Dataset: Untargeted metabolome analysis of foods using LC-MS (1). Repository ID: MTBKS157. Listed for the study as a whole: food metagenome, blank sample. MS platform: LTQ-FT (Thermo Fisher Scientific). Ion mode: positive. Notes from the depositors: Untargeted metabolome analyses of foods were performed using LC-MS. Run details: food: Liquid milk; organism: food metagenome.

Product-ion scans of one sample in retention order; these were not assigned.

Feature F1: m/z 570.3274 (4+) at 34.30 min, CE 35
| m/z | rel. int. |
|---|---|
| 517.399 | 15 |
| 711.927 | 17 |
| 717.538 | 24 |
| 718.488 | 17 |
| 781.703 | 16 |
| 816.285 | 22 |
| 1981.969 | 23 |
| 1983.877 | 100 |
| 1993.802 | 20 |
| 1999.823 | 18 |

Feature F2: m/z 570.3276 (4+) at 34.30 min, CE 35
| m/z | rel. int. |
|---|---|
| 517.464 | 58 |
| 561.624 | 73 |
| 676.625 | 77 |
| 717.551 | 100 |
| 798.324 | 71 |
| 816.243 | 79 |
| 825.137 | 56 |
| 1826.100 | 92 |
| 1922.175 | 63 |
| 1931.322 | 95 |

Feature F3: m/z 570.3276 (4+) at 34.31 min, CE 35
| m/z | rel. int. |
|---|---|
| 483.694 | 21 |
| 517.349 | 17 |
| 676.594 | 16 |
| 717.635 | 28 |
| 781.832 | 19 |
| 825.310 | 21 |
| 1979.690 | 34 |
| 1992.652 | 14 |
| 1995.531 | 100 |
| 1996.494 | 26 |

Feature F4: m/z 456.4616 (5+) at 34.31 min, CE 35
| m/z | rel. int. |
|---|---|
| 446.344 | 35 |
| 449.668 | 41 |
| 527.248 | 79 |
| 532.636 | 100 |
| 546.897 | 30 |
| 548.893 | 36 |
| 551.629 | 41 |
| 607.764 | 26 |
| 1921.984 | 63 |
| 1986.552 | 27 |

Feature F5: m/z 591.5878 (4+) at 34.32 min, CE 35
| m/z | rel. int. |
|---|---|
| 498.455 | 17 |
| 536.336 | 33 |
| 617.410 | 14 |
| 758.482 | 15 |
| 1928.318 | 13 |
| 1974.159 | 13 |
| 1981.758 | 100 |
| 1986.577 | 34 |
| 1991.774 | 13 |
| 1996.419 | 29 |

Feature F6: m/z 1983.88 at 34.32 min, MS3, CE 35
| m/z | rel. int. |
|---|---|
| 1899.493 | 20 |
| 1922.679 | 25 |
| 1925.068 | 48 |
| 1930.669 | 19 |
| 1941.437 | 100 |
| 1949.436 | 40 |
| 1958.065 | 34 |
| 1959.561 | 30 |
| 1965.616 | 16 |
| 1980.277 | 33 |

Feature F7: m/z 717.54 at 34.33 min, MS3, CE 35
| m/z | rel. int. |
|---|---|
| 242.104 | 13 |
| 315.260 | 18 |
| 426.740 | 29 |
| 517.380 | 49 |
| 535.677 | 13 |
| 553.619 | 34 |
| 571.564 | 69 |
| 648.579 | 15 |
| 681.648 | 13 |
| 699.758 | 100 |

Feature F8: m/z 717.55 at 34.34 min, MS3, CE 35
| m/z | rel. int. |
|---|---|
| 314.115 | 17 |
| 404.136 | 21 |
| 407.751 | 41 |
| 442.258 | 70 |
| 478.536 | 17 |
| 517.665 | 34 |
| 571.400 | 100 |
| 589.433 | 11 |
| 609.451 | 16 |
| 704.313 | 13 |

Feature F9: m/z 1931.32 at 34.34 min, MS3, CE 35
| m/z | rel. int. |
|---|---|
| 1733.450 | 38 |
| 1815.062 | 100 |
| 1866.369 | 18 |
| 1878.482 | 25 |
| 1886.052 | 19 |
| 1888.939 | 29 |
| 1900.347 | 24 |
| 1907.037 | 46 |
| 1915.279 | 23 |
| 1919.664 | 37 |

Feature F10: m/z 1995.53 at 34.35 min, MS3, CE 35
| m/z | rel. int. |
|---|---|
| 1871.630 | 42 |
| 1897.590 | 33 |
| 1922.070 | 41 |
| 1938.333 | 96 |
| 1969.009 | 34 |
| 1970.282 | 60 |
| 1973.466 | 50 |
| 1976.754 | 78 |
| 1982.983 | 66 |
| 1992.106 | 100 |

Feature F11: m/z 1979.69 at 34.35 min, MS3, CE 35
| m/z | rel. int. |
|---|---|
| 1896.150 | 10 |
| 1920.914 | 12 |
| 1936.264 | 16 |
| 1938.169 | 17 |
| 1940.736 | 24 |
| 1943.693 | 13 |
| 1957.106 | 100 |
| 1971.335 | 16 |
| 1973.431 | 9 |
| 1975.078 | 10 |

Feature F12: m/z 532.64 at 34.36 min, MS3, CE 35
| m/z | rel. int. |
|---|---|
| 216.186 | 44 |
| 383.206 | 100 |
| 387.625 | 56 |
| 426.653 | 26 |
| 464.367 | 98 |
| 475.132 | 35 |
| 483.885 | 34 |
| 514.963 | 77 |
| 517.200 | 35 |
| 520.965 | 29 |
